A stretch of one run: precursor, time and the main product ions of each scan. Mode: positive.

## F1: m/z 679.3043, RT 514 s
mz:146.1308 ab:2
mz:283.2645 ab:4
mz:316.2209 ab:2
mz:337.1040 ab:37
mz:338.1078 ab:10
mz:338.1624 ab:2
mz:339.1089 ab:2
mz:365.1364 ab:100
mz:366.1395 ab:22
mz:367.1406 ab:4
mz:667.5153 ab:3
mz:676.6052 ab:3
mz:677.4537 ab:2
mz:677.5970 ab:2

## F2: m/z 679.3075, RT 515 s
mz:99.0494 ab:2
mz:99.1148 ab:3
mz:215.1245 ab:2
mz:283.2603 ab:7
mz:337.1040 ab:43
mz:338.1058 ab:16
mz:339.1135 ab:3
mz:364.9189 ab:2
mz:365.0822 ab:4
mz:365.1356 ab:100
mz:366.1396 ab:24
mz:367.1434 ab:10
mz:676.5995 ab:3
mz:677.4749 ab:3

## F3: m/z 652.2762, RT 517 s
mz:123.1181 ab:5
mz:129.0923 ab:4
mz:133.1032 ab:4
mz:139.1080 ab:4
mz:169.0992 ab:4
mz:169.1199 ab:4
mz:173.1512 ab:5
mz:175.1452 ab:4
mz:181.1904 ab:4
mz:182.0827 ab:5
mz:191.1095 ab:4
mz:193.1157 ab:5
mz:231.1324 ab:4
mz:236.2291 ab:4
mz:261.1100 ab:3
mz:337.1038 ab:100
mz:338.1096 ab:40
mz:339.1102 ab:10
mz:408.3599 ab:4
mz:492.3784 ab:4
mz:520.4327 ab:5
mz:580.5054 ab:4
mz:600.4285 ab:5
mz:604.4349 ab:5
mz:617.5020 ab:5
mz:619.4600 ab:4
mz:633.6099 ab:4
mz:637.5929 ab:5
mz:642.4769 ab:6
mz:649.4281 ab:6
mz:649.5298 ab:4
mz:650.4734 ab:4
mz:650.5704 ab:7

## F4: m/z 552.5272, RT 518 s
mz:89.0592 ab:4
mz:116.1191 ab:5
mz:117.0893 ab:5
mz:127.1434 ab:5
mz:129.0696 ab:5
mz:133.0860 ab:8
mz:141.1602 ab:4
mz:161.1213 ab:5
mz:169.0371 ab:5
mz:173.1520 ab:7
mz:177.1087 ab:12
mz:197.2319 ab:6
mz:209.1477 ab:5
mz:211.1393 ab:4
mz:214.1603 ab:5
mz:221.1351 ab:8
mz:231.1896 ab:5
mz:243.1824 ab:4
mz:251.0205 ab:4
mz:269.8874 ab:6
mz:277.2153 ab:4
mz:283.1739 ab:19
mz:294.9297 ab:4
mz:295.1901 ab:5
mz:309.2697 ab:4
mz:311.2869 ab:5
mz:341.3420 ab:4
mz:365.1390 ab:4
mz:461.2714 ab:5
mz:481.3975 ab:4
mz:501.9445 ab:4
mz:509.9809 ab:5
mz:528.0070 ab:5
mz:535.4570 ab:100
mz:536.4583 ab:13
mz:537.4705 ab:8

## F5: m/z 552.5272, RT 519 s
mz:97.0649 ab:8
mz:109.1006 ab:8
mz:119.0889 ab:9
mz:127.1456 ab:11
mz:133.0835 ab:9
mz:134.0867 ab:9
mz:151.1041 ab:7
mz:170.1945 ab:8
mz:173.1525 ab:8
mz:177.1122 ab:12
mz:185.1322 ab:9
mz:214.1653 ab:12
mz:221.1374 ab:8
mz:233.2347 ab:9
mz:236.1526 ab:7
mz:273.1733 ab:7
mz:276.1553 ab:9
mz:278.2208 ab:7
mz:279.2631 ab:7
mz:283.1745 ab:8
mz:295.2339 ab:8
mz:297.3084 ab:15
mz:338.1074 ab:7
mz:341.3405 ab:9
mz:385.3688 ab:12
mz:436.7834 ab:8
mz:473.4217 ab:8
mz:525.5064 ab:14
mz:535.4579 ab:100
mz:536.4611 ab:20
mz:537.4647 ab:11
mz:542.3893 ab:8
mz:544.8184 ab:9
mz:549.3524 ab:10
mz:549.6274 ab:8
mz:550.6299 ab:8

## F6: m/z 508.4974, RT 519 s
mz:122.0460 ab:8
mz:131.0695 ab:5
mz:133.0851 ab:10
mz:163.1110 ab:5
mz:175.1162 ab:7
mz:177.1119 ab:15
mz:192.1112 ab:8
mz:221.1376 ab:5
mz:227.1315 ab:7
mz:227.2015 ab:5
mz:227.2375 ab:5
mz:239.1519 ab:20
mz:240.1522 ab:6
mz:246.1991 ab:5
mz:253.2081 ab:6
mz:253.2935 ab:5
mz:277.2169 ab:5
mz:285.0707 ab:5
mz:307.7610 ab:6
mz:337.1050 ab:4
mz:341.3375 ab:8
mz:342.3430 ab:5
mz:351.2585 ab:7
mz:365.1349 ab:4
mz:377.2970 ab:5
mz:385.3712 ab:7
mz:446.9514 ab:6
mz:465.1438 ab:7
mz:474.3133 ab:5
mz:485.3470 ab:5
mz:491.0862 ab:5
mz:491.3506 ab:5
mz:491.4302 ab:100
mz:492.4331 ab:32
mz:493.4378 ab:13
mz:505.3980 ab:5

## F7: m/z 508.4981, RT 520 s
mz:117.0871 ab:5
mz:125.1338 ab:7
mz:133.0883 ab:11
mz:149.1359 ab:6
mz:155.1784 ab:5
mz:177.1134 ab:13
mz:184.8969 ab:7
mz:195.1229 ab:5
mz:209.1131 ab:12
mz:221.1389 ab:12
mz:225.1982 ab:5
mz:238.1336 ab:6
mz:239.1497 ab:17
mz:240.1521 ab:7
mz:241.1528 ab:5
mz:253.2907 ab:4
mz:269.2411 ab:6
mz:283.1740 ab:6
mz:286.2301 ab:6
mz:297.3026 ab:7
mz:302.1540 ab:5
mz:306.8967 ab:5
mz:314.8823 ab:5
mz:337.1070 ab:4
mz:341.3434 ab:11
mz:342.3378 ab:3
mz:362.9276 ab:5
mz:365.1348 ab:10
mz:384.7600 ab:5
mz:403.3796 ab:5
mz:457.3896 ab:7
mz:466.3650 ab:5
mz:491.4311 ab:100
mz:491.4871 ab:4
mz:492.4364 ab:30
mz:493.4341 ab:6

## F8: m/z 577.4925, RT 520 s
mz:92.0732 ab:12
mz:115.1133 ab:17
mz:165.0900 ab:14
mz:173.1557 ab:51
mz:227.1994 ab:14
mz:231.1953 ab:23
mz:234.1526 ab:11
mz:241.1992 ab:16
mz:261.7064 ab:11
mz:273.2424 ab:11
mz:284.2859 ab:11
mz:298.7390 ab:24
mz:299.2330 ab:11
mz:330.2390 ab:11
mz:365.1323 ab:12
mz:366.1349 ab:16
mz:368.2658 ab:11
mz:473.8502 ab:11
mz:568.9335 ab:100
mz:569.4370 ab:90
mz:569.9360 ab:39
mz:570.4430 ab:17
mz:571.4051 ab:17
mz:571.9183 ab:31
mz:572.4171 ab:13
mz:575.4232 ab:11

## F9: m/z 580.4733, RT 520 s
mz:115.1117 ab:36
mz:117.0913 ab:23
mz:173.1538 ab:24
mz:175.1373 ab:22
mz:185.1349 ab:23
mz:214.1565 ab:24
mz:231.2002 ab:27
mz:241.2115 ab:18
mz:243.1738 ab:42
mz:244.1632 ab:15
mz:272.1943 ab:13
mz:289.2358 ab:23
mz:296.2287 ab:16
mz:301.2201 ab:37
mz:307.1580 ab:14
mz:327.7585 ab:15
mz:328.2729 ab:21
mz:356.7739 ab:29
mz:418.8101 ab:15
mz:429.2802 ab:18
mz:438.9969 ab:14
mz:564.3703 ab:16
mz:568.9382 ab:77
mz:569.4351 ab:44
mz:569.9374 ab:60
mz:570.4435 ab:19
mz:571.4109 ab:46
mz:571.9103 ab:47
mz:572.4218 ab:15
mz:577.4460 ab:94
mz:577.9510 ab:97
mz:578.3516 ab:14
mz:578.4521 ab:100
mz:578.9545 ab:22

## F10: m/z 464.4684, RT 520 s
mz:80.9431 ab:5
mz:105.0724 ab:6
mz:106.0693 ab:5
mz:107.0730 ab:6
mz:111.1181 ab:5
mz:117.0917 ab:5
mz:133.0877 ab:15
mz:147.1250 ab:5
mz:151.1017 ab:6
mz:166.9010 ab:6
mz:169.1979 ab:5
mz:177.1109 ab:19
mz:195.1225 ab:23
mz:196.1194 ab:6
mz:243.0740 ab:5
mz:245.0463 ab:6
mz:253.2462 ab:7
mz:253.2802 ab:6
mz:255.2642 ab:4
mz:276.1983 ab:6
mz:303.0739 ab:5
mz:313.3140 ab:4
mz:339.8389 ab:5
mz:341.3431 ab:12
mz:342.3578 ab:5
mz:359.3458 ab:5
mz:421.3504 ab:5
mz:425.3785 ab:4
mz:445.3575 ab:5
mz:447.4041 ab:100
mz:447.5107 ab:5
mz:448.4030 ab:30
mz:449.4103 ab:4
mz:459.3093 ab:8
mz:462.3396 ab:11
mz:462.4037 ab:5

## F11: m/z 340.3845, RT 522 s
mz:105.0330 ab:61
mz:146.1309 ab:9
mz:158.9660 ab:11
mz:163.0767 ab:100
mz:169.0166 ab:12
mz:337.1057 ab:17
mz:337.1398 ab:9
mz:338.1085 ab:90
mz:338.3419 ab:11

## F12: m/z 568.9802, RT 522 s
mz:115.1121 ab:50
mz:117.0896 ab:30
mz:173.1530 ab:82
mz:174.1558 ab:21
mz:175.1340 ab:35
mz:214.1564 ab:33
mz:231.1942 ab:100
mz:233.1742 ab:53
mz:235.1701 ab:15
mz:241.1985 ab:30
mz:243.1776 ab:24
mz:250.2150 ab:14
mz:269.7202 ab:70
mz:270.2176 ab:23
mz:272.1955 ab:33
mz:289.2894 ab:14
mz:291.2145 ab:31
mz:298.7383 ab:37
mz:299.7444 ab:14
mz:301.2191 ab:20
mz:301.7184 ab:38
mz:309.2235 ab:15
mz:328.2667 ab:14
mz:337.1106 ab:23
mz:359.2708 ab:14
mz:367.1406 ab:16
mz:388.2823 ab:20
mz:405.3171 ab:36
mz:463.3697 ab:15
mz:465.3331 ab:16
mz:469.5586 ab:14

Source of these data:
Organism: Homo sapiens
Mass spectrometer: maXis
Preparation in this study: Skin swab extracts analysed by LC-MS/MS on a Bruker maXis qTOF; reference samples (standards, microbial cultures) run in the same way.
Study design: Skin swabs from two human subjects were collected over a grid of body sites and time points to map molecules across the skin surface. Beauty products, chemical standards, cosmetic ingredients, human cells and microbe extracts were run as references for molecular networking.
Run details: material: skin swab
Title: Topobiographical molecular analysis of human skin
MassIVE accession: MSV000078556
